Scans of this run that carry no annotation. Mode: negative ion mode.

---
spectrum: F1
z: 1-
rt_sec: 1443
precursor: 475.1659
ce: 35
mz_array: [385.185, 429.132]
intensity_array: [139, 999]

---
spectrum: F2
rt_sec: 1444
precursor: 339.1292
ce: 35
mz_array: [207.093, 279.062, 293.045, 294.903, 297.293, 321.145]
intensity_array: [999, 199, 384, 63, 76, 107]

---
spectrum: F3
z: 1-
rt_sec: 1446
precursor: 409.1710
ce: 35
mz_array: [178.992, 363.057]
intensity_array: [66, 999]

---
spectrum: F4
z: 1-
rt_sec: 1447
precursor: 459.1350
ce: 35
mz_array: [169.136, 213.143, 259.167, 279.115, 281.060, 355.131, 370.989, 391.182, 413.307, 441.095]
intensity_array: [91, 116, 181, 999, 472, 126, 126, 178, 626, 511]

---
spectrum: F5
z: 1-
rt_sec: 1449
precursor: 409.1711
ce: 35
mz_array: [363.130]
intensity_array: [999]

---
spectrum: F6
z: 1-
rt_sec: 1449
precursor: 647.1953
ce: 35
mz_array: [397.203, 471.244, 481.147, 499.131, 553.188, 571.251, 587.277, 605.210, 615.312, 629.286]
intensity_array: [90, 999, 88, 236, 139, 150, 480, 414, 213, 587]

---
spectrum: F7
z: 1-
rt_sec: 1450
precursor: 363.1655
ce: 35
mz_array: [142.971, 161.088, 179.000, 200.919, 233.248, 259.011, 284.699, 317.019, 319.107, 345.084]
intensity_array: [335, 195, 999, 112, 128, 199, 195, 280, 491, 607]

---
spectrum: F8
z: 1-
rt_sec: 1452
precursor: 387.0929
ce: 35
mz_array: [122.895, 138.059, 153.042, 197.086, 225.164, 267.048, 327.070, 341.228]
intensity_array: [56, 107, 704, 321, 672, 315, 51, 999]

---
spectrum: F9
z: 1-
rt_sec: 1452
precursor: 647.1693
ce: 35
mz_array: [439.262, 471.148, 481.239, 499.215, 553.065, 571.226, 587.218, 605.307, 615.350, 629.250]
intensity_array: [155, 999, 196, 228, 97, 155, 529, 399, 150, 582]

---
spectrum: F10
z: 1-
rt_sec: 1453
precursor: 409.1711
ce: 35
mz_array: [179.063, 363.230, 364.150]
intensity_array: [56, 192, 999]

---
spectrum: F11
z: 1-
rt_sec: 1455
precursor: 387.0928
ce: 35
mz_array: [123.013, 138.081, 153.052, 197.014, 225.002, 266.999, 327.056, 341.101, 369.264]
intensity_array: [51, 69, 534, 200, 779, 329, 49, 999, 41]

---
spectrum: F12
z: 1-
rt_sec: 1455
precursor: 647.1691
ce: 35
mz_array: [411.169, 415.112, 421.198, 438.985, 471.221, 571.168, 586.409, 587.219, 605.219, 629.208]
intensity_array: [160, 169, 148, 145, 999, 188, 216, 612, 642, 610]

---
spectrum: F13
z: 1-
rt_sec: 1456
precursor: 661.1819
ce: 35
mz_array: [471.055, 472.176, 514.040, 536.302, 585.364, 586.215, 602.366, 629.126, 630.319, 644.360]
intensity_array: [238, 571, 157, 110, 100, 268, 87, 396, 999, 160]

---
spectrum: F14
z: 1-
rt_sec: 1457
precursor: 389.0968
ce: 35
mz_array: [138.955, 189.069, 227.066, 249.055, 301.161, 327.229, 329.204, 343.103, 344.886, 371.142]
intensity_array: [326, 213, 73, 99, 65, 261, 879, 121, 82, 999]

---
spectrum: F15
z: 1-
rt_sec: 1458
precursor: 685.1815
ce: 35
mz_array: [303.172, 320.951, 344.853, 521.131, 538.932, 581.308, 624.981, 667.152]
intensity_array: [48, 82, 58, 188, 80, 67, 56, 999]

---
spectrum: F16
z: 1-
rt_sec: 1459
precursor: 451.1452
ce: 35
mz_array: [195.137, 207.132, 243.015, 275.058, 295.105, 389.314, 404.926, 433.187]
intensity_array: [759, 50, 999, 42, 102, 46, 287, 196]

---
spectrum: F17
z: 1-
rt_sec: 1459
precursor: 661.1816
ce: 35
mz_array: [471.276, 472.277, 514.244, 568.316, 586.102, 602.332, 629.370, 630.152, 643.071, 644.134]
intensity_array: [251, 255, 104, 68, 338, 79, 168, 999, 69, 164]

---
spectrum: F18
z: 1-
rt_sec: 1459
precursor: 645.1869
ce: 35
mz_array: [265.079, 396.996, 415.294, 471.139, 499.150, 569.107, 587.112, 605.318, 615.215, 629.321]
intensity_array: [152, 180, 171, 552, 163, 139, 999, 963, 468, 653]

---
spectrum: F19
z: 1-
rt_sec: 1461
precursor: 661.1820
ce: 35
mz_array: [453.215, 471.265, 495.307, 513.203, 567.195, 585.253, 601.128, 619.244, 629.281, 643.286]
intensity_array: [80, 670, 44, 193, 118, 463, 116, 189, 999, 275]

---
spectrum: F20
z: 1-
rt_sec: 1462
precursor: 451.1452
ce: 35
mz_array: [195.092, 207.039, 243.075, 295.143, 405.236, 433.089]
intensity_array: [417, 66, 999, 92, 47, 142]

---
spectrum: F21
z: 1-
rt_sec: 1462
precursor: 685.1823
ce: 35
mz_array: [303.200, 321.057, 345.080, 521.173, 539.069, 581.176, 624.936, 667.071]
intensity_array: [42, 59, 52, 138, 105, 189, 58, 999]

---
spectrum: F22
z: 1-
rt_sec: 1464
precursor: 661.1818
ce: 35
mz_array: [453.241, 471.218, 495.240, 513.362, 567.280, 585.232, 601.237, 619.224, 629.142, 643.253]
intensity_array: [58, 663, 59, 116, 107, 335, 103, 147, 999, 245]

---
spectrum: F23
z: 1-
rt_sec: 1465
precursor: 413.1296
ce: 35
mz_array: [175.079, 237.208, 295.081, 297.067, 353.183, 367.176, 395.129]
intensity_array: [56, 40, 53, 62, 79, 999, 124]

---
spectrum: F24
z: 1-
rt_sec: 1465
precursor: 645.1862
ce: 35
mz_array: [397.261, 415.451, 471.385, 493.180, 515.186, 571.120, 587.221, 605.179, 615.209, 629.325]
intensity_array: [420, 171, 208, 175, 183, 205, 903, 999, 841, 674]

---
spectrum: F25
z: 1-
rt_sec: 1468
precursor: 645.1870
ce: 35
mz_array: [435.128, 453.133, 513.198, 567.069, 585.177]
intensity_array: [53, 130, 373, 352, 999]

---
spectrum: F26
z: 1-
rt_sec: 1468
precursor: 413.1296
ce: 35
mz_array: [175.025, 335.304, 353.149, 367.176, 395.234]
intensity_array: [41, 75, 90, 999, 94]

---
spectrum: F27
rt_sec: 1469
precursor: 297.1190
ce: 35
mz_array: [160.928, 251.161, 252.971, 279.116]
intensity_array: [51, 999, 141, 75]

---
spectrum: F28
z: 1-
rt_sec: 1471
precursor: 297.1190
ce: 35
mz_array: [251.124, 253.036, 282.245]
intensity_array: [999, 101, 49]

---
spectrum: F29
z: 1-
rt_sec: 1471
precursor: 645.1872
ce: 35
mz_array: [453.219, 513.181, 567.304, 585.191, 603.286]
intensity_array: [139, 357, 308, 999, 115]

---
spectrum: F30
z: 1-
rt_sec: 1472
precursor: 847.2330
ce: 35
mz_array: [465.163, 507.075, 521.091, 525.126, 581.163, 596.779, 599.565, 671.151, 829.047, 829.782]
intensity_array: [209, 350, 209, 582, 145, 74, 74, 46, 999, 53]

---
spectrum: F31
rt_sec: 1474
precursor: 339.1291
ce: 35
mz_array: [160.976, 207.073, 279.065, 293.104, 295.158, 297.037, 321.033]
intensity_array: [98, 999, 179, 570, 76, 64, 52]

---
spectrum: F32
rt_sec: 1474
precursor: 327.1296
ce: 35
mz_array: [281.187]
intensity_array: [999]

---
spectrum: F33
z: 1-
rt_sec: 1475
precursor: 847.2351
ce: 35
mz_array: [465.424, 507.202, 521.023, 525.104, 581.167, 657.260, 785.224, 804.664, 829.183]
intensity_array: [122, 270, 199, 326, 326, 47, 44, 43, 999]

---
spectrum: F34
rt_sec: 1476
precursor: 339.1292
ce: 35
mz_array: [158.938, 160.924, 207.066, 247.121, 279.153, 293.164, 295.248, 297.172]
intensity_array: [42, 70, 999, 82, 163, 522, 280, 141]

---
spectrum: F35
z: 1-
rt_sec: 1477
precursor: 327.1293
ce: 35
mz_array: [249.007, 281.187, 283.044]
intensity_array: [42, 999, 57]

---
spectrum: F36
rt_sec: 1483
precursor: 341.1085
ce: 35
mz_array: [112.965, 119.027, 143.004, 160.941, 178.907, 207.118, 277.078, 281.069, 295.223, 297.117]
intensity_array: [121, 78, 148, 237, 945, 97, 97, 85, 999, 75]

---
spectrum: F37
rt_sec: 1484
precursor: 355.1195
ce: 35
mz_array: [192.975, 233.099, 267.102, 309.084, 310.944, 337.013]
intensity_array: [69, 186, 999, 117, 42, 142]

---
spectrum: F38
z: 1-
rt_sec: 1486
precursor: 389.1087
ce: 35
mz_array: [119.041, 154.054, 224.971, 227.070, 298.995, 329.159, 341.099, 342.336, 343.146, 371.113]
intensity_array: [164, 125, 174, 641, 127, 999, 125, 129, 547, 652]

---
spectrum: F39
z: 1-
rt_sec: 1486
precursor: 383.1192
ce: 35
mz_array: [221.020, 263.156, 323.169, 341.174, 365.087]
intensity_array: [46, 106, 259, 999, 42]

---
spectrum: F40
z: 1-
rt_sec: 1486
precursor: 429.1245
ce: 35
mz_array: [383.094]
intensity_array: [999]

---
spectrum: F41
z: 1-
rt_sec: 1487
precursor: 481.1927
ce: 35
mz_array: [157.091, 201.065, 325.015, 345.061, 347.323, 351.184, 363.287, 393.354, 416.966, 463.252]
intensity_array: [321, 148, 825, 192, 200, 145, 512, 154, 164, 999]

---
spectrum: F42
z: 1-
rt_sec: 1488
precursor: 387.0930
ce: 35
mz_array: [123.001, 138.009, 152.998, 163.116, 197.086, 224.999, 267.030, 327.046, 341.066]
intensity_array: [61, 135, 632, 46, 283, 947, 303, 69, 999]

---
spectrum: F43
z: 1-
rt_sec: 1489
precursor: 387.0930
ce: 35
mz_array: [143.029, 225.151, 227.093, 268.920, 271.049, 327.257, 329.126, 343.104, 345.157, 371.132]
intensity_array: [389, 307, 505, 370, 315, 386, 708, 999, 402, 996]

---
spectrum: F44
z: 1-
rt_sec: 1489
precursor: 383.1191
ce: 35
mz_array: [221.001, 263.208, 323.139, 341.148]
intensity_array: [62, 88, 271, 999]

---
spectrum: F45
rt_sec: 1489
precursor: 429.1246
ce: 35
mz_array: [383.088]
intensity_array: [999]

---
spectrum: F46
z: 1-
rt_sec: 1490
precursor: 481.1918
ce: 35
mz_array: [180.949, 295.144, 325.226, 333.074, 349.144, 363.139, 391.052, 393.390, 437.272, 463.399]
intensity_array: [160, 225, 999, 184, 253, 921, 169, 174, 200, 382]

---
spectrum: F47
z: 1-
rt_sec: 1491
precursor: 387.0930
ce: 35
mz_array: [123.012, 138.058, 153.075, 197.148, 225.080, 266.991, 327.098, 341.181]
intensity_array: [68, 126, 685, 256, 999, 308, 69, 826]

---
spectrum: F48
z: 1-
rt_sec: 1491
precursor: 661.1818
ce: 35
mz_array: [471.285, 472.143, 513.104, 514.229, 568.239, 585.229, 586.287, 629.378, 630.324, 644.155]
intensity_array: [477, 510, 134, 204, 176, 147, 400, 407, 999, 347]

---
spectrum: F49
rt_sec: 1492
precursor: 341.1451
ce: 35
mz_array: [112.945, 178.999, 295.225]
intensity_array: [49, 164, 999]

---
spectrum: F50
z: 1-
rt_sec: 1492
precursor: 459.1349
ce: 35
mz_array: [279.156, 281.030, 297.057, 341.028, 383.046, 398.923, 413.196, 415.142, 425.224, 441.135]
intensity_array: [686, 750, 301, 176, 193, 147, 999, 958, 228, 624]

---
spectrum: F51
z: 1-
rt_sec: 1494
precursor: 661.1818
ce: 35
mz_array: [471.276, 472.245, 513.301, 585.160, 586.255, 602.257, 629.239, 630.247, 643.208, 644.192]
intensity_array: [636, 535, 206, 272, 481, 170, 533, 999, 248, 379]

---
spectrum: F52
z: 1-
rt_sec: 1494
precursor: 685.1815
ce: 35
mz_array: [303.119, 521.165, 539.211, 581.023, 625.144, 667.167]
intensity_array: [74, 247, 44, 134, 63, 999]

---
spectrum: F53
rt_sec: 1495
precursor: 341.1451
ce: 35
mz_array: [142.994, 160.958, 178.991, 295.139]
intensity_array: [48, 60, 159, 999]

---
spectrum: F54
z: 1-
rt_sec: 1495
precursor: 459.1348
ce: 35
mz_array: [259.072, 279.162, 281.207, 375.106, 381.229, 392.993, 399.299, 413.314, 415.122, 425.116]
intensity_array: [166, 474, 366, 213, 231, 161, 165, 999, 725, 172]

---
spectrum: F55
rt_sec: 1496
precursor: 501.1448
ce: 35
mz_array: [175.033, 232.973, 318.977, 321.353, 353.275, 383.215, 395.155, 411.219, 455.356, 483.028]
intensity_array: [262, 140, 212, 179, 339, 999, 192, 152, 291, 377]

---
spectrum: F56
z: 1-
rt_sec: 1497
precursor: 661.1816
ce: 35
mz_array: [453.172, 471.227, 495.209, 513.217, 567.314, 585.326, 601.208, 619.395, 629.261, 643.289]
intensity_array: [77, 638, 45, 189, 82, 434, 115, 84, 999, 251]

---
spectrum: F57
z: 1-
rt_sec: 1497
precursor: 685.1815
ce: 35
mz_array: [303.045, 321.174, 345.285, 363.013, 521.154, 581.064, 625.214, 667.192]
intensity_array: [56, 51, 68, 80, 202, 269, 170, 999]

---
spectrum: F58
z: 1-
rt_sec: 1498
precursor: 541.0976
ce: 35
mz_array: [257.115, 377.137, 387.188, 411.238, 457.230, 475.259, 489.233, 494.947, 507.073, 523.165]
intensity_array: [198, 337, 245, 424, 460, 999, 210, 202, 759, 952]

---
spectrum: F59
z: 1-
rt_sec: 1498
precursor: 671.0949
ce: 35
mz_array: [273.036, 333.100, 351.078, 399.035, 411.827, 413.080]
intensity_array: [210, 120, 244, 999, 44, 894]

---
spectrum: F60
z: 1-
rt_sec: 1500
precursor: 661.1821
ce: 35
mz_array: [411.147, 453.224, 471.201, 513.177, 567.168, 585.159, 601.316, 619.245, 629.130, 643.229]
intensity_array: [49, 83, 648, 151, 135, 415, 80, 103, 999, 195]

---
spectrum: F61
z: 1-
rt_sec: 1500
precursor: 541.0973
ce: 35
mz_array: [345.143, 377.150, 387.237, 411.168, 439.041, 457.275, 475.193, 489.172, 507.011, 522.987]
intensity_array: [171, 315, 241, 353, 146, 452, 974, 169, 453, 999]

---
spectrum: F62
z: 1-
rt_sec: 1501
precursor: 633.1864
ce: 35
mz_array: [411.254, 429.265, 471.200, 525.034, 568.849, 601.313, 615.241]
intensity_array: [92, 117, 65, 63, 51, 999, 48]

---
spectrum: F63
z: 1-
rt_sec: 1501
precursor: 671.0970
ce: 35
mz_array: [273.004, 333.104, 350.110, 351.165, 399.118, 400.212, 412.342, 413.040, 431.047, 624.495]
intensity_array: [84, 49, 47, 398, 993, 54, 148, 999, 47, 63]

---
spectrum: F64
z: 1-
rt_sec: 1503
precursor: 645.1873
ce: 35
mz_array: [453.170, 513.283, 567.230, 585.221, 603.271]
intensity_array: [190, 450, 322, 999, 181]

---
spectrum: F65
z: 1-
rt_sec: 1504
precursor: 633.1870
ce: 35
mz_array: [317.176, 329.200, 411.054, 429.196, 451.257, 471.272, 525.442, 583.046, 601.184, 615.212]
intensity_array: [58, 45, 66, 115, 69, 123, 60, 48, 999, 50]

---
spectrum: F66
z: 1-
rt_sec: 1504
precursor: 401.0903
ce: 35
mz_array: [181.102, 218.998]
intensity_array: [505, 999]

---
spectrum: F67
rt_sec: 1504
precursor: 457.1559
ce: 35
mz_array: [174.911, 181.102, 261.050, 275.049, 281.110, 327.404, 411.148, 413.021, 420.969, 439.108]
intensity_array: [169, 175, 490, 347, 430, 168, 795, 397, 175, 999]

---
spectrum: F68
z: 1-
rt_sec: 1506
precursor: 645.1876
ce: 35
mz_array: [453.285, 513.270, 567.164, 585.251, 603.219]
intensity_array: [103, 333, 259, 999, 42]

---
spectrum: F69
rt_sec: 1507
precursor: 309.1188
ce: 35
mz_array: [113.011, 128.968, 147.034, 160.958, 187.122, 219.079, 249.224, 257.171, 275.013, 291.057]
intensity_array: [222, 460, 999, 164, 504, 168, 282, 550, 524, 490]

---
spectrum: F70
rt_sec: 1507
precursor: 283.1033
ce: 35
mz_array: [103.049, 221.144, 237.020, 239.133, 248.994, 256.000, 265.114, 268.195]
intensity_array: [79, 41, 237, 302, 106, 60, 95, 999]

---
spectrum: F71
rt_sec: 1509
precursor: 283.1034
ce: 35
mz_array: [102.917, 147.021, 215.167, 221.136, 237.207, 239.157, 248.934, 254.964, 264.942, 268.131]
intensity_array: [42, 54, 45, 66, 488, 286, 41, 85, 122, 999]

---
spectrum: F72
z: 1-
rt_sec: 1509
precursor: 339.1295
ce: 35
mz_array: [160.967, 207.118, 279.140, 293.113, 295.047, 297.193, 320.958]
intensity_array: [67, 999, 313, 506, 40, 137, 106]

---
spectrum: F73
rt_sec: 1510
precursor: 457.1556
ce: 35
mz_array: [161.126, 261.221, 281.148, 339.105, 341.171, 395.353, 397.221, 411.204, 421.130, 439.164]
intensity_array: [202, 149, 348, 256, 911, 320, 270, 999, 135, 445]

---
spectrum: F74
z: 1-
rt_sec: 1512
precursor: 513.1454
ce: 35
mz_array: [249.055, 320.999, 381.207, 435.197, 453.241, 471.283]
intensity_array: [41, 114, 279, 228, 999, 163]

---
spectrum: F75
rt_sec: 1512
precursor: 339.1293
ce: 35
mz_array: [161.018, 201.006, 207.102, 279.169, 293.245, 295.147, 297.173, 321.194]
intensity_array: [75, 60, 999, 452, 284, 71, 118, 81]

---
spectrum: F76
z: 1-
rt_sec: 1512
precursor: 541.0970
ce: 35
mz_array: [345.147, 377.098, 411.064, 457.225, 475.128, 476.243, 507.073, 508.238, 523.073, 524.151]
intensity_array: [259, 348, 315, 290, 999, 289, 380, 206, 793, 381]

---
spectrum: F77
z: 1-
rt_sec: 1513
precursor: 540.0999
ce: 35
mz_array: [344.322, 376.184, 386.120, 410.072, 438.084, 456.205, 474.229, 488.281, 506.211, 522.268]
intensity_array: [224, 314, 224, 236, 208, 533, 972, 297, 692, 999]

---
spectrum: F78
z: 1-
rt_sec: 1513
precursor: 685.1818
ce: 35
mz_array: [321.180, 345.132, 521.254, 522.194, 581.222, 582.245, 626.172, 641.331, 667.332, 668.226]
intensity_array: [156, 148, 225, 236, 128, 151, 473, 128, 828, 999]

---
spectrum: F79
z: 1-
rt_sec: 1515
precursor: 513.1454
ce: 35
mz_array: [207.082, 321.034, 381.067, 394.703, 435.103, 453.160, 471.325]
intensity_array: [55, 180, 132, 66, 216, 999, 44]

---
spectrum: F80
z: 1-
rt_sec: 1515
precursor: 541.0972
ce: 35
mz_array: [345.110, 377.067, 411.139, 457.175, 475.139, 476.268, 489.093, 507.137, 523.122, 524.208]
intensity_array: [347, 301, 278, 346, 999, 298, 190, 522, 923, 294]

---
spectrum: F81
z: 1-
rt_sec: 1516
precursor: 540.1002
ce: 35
mz_array: [326.058, 344.183, 376.045, 409.999, 456.088, 474.226, 488.046, 506.056, 521.205, 522.205]
intensity_array: [103, 179, 241, 209, 265, 999, 179, 422, 103, 822]

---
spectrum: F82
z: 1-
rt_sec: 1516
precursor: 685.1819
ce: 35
mz_array: [303.241, 364.191, 521.199, 522.183, 539.871, 582.149, 625.055, 626.134, 667.166, 668.285]
intensity_array: [65, 80, 180, 213, 61, 483, 351, 670, 426, 999]

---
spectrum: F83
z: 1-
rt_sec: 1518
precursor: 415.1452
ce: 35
mz_array: [369.271]
intensity_array: [999]

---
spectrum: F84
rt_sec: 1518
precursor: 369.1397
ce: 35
mz_array: [160.956, 237.046, 249.157, 293.163, 323.234]
intensity_array: [118, 999, 119, 49, 55]

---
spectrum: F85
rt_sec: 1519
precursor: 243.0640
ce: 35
mz_array: [125.086, 137.056, 155.071, 171.101, 181.132, 197.043, 199.053, 215.083, 225.135]
intensity_array: [79, 110, 55, 178, 41, 883, 757, 999, 50]

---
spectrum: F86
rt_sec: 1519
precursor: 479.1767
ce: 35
mz_array: [279.164, 317.015, 325.078, 357.154, 363.244, 389.305, 391.208, 433.149, 443.129, 461.200]
intensity_array: [161, 270, 236, 187, 999, 127, 103, 391, 187, 850]

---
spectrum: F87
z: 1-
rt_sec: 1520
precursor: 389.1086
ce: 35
mz_array: [113.007, 119.025, 143.060, 148.964, 165.036, 226.977, 273.161, 343.165, 345.277, 370.903]
intensity_array: [765, 999, 451, 178, 134, 796, 314, 903, 162, 283]

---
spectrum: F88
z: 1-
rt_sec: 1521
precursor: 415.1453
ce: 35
mz_array: [369.266]
intensity_array: [999]

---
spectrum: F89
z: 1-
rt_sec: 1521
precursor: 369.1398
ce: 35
mz_array: [160.951, 233.119, 237.154, 249.020, 293.073]
intensity_array: [116, 42, 999, 83, 42]

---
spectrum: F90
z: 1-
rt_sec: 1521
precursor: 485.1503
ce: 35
mz_array: [341.069, 369.259, 441.187, 449.188]
intensity_array: [135, 999, 71, 52]

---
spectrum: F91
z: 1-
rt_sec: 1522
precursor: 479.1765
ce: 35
mz_array: [179.015, 317.138, 343.104, 345.140, 347.170, 363.172, 391.280, 419.157, 433.034, 461.178]
intensity_array: [113, 219, 88, 121, 99, 999, 126, 81, 170, 636]

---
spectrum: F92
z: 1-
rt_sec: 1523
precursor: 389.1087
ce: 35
mz_array: [113.045, 119.004, 143.063, 209.065, 227.075, 273.208, 341.932, 343.198, 345.104, 371.132]
intensity_array: [284, 632, 397, 320, 999, 211, 179, 617, 540, 251]

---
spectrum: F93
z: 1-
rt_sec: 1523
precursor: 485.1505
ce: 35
mz_array: [341.227, 369.168, 373.239, 397.079, 417.119, 441.340, 449.223, 467.268]
intensity_array: [65, 999, 63, 45, 59, 52, 106, 43]

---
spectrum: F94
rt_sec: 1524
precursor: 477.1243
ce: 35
mz_array: [157.021, 217.101, 277.133, 301.105, 309.214, 337.133, 344.906, 355.116, 417.209, 459.113]
intensity_array: [148, 243, 430, 139, 340, 683, 188, 151, 187, 999]

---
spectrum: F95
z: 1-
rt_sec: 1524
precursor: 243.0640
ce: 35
mz_array: [125.087, 137.127, 155.133, 171.074, 181.070, 197.097, 199.121, 215.111, 225.136]
intensity_array: [55, 111, 63, 196, 73, 898, 731, 999, 59]

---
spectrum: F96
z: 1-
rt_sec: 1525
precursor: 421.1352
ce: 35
mz_array: [171.067, 178.872, 259.003, 300.977, 305.108, 333.065, 375.037, 377.195, 403.058]
intensity_array: [52, 58, 103, 58, 58, 999, 523, 100, 112]

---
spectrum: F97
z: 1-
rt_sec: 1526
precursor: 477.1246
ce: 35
mz_array: [175.095, 201.012, 217.051, 277.047, 300.970, 309.070, 337.149, 428.957, 433.052, 459.013]
intensity_array: [194, 132, 372, 226, 284, 128, 779, 259, 161, 999]

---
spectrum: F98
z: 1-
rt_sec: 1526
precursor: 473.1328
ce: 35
mz_array: [156.995, 175.008, 279.195, 375.228, 389.154, 393.144, 413.173, 427.122, 437.311, 455.146]
intensity_array: [50, 58, 282, 42, 46, 66, 61, 110, 64, 999]

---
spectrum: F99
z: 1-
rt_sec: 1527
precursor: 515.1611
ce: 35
mz_array: [238.981, 265.206, 283.171, 379.220, 397.078, 399.190, 423.296, 455.183, 473.311, 483.250]
intensity_array: [69, 287, 87, 94, 178, 129, 62, 682, 999, 368]

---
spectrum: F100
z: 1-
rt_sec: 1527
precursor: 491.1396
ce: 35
mz_array: [357.264, 375.121, 397.307, 445.125, 473.205]
intensity_array: [110, 98, 43, 46, 999]

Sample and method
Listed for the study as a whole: Petroselinum crispum, blank sample
Acquired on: LTQ-FT (Thermo Fisher Scientific)
Sample: cultivar: Paramount; organism: Petroselinum crispum; tissue: shoot; treatment: greenhouse grown, 15N labeled
Study: LC-MS analysis of parsley
Repository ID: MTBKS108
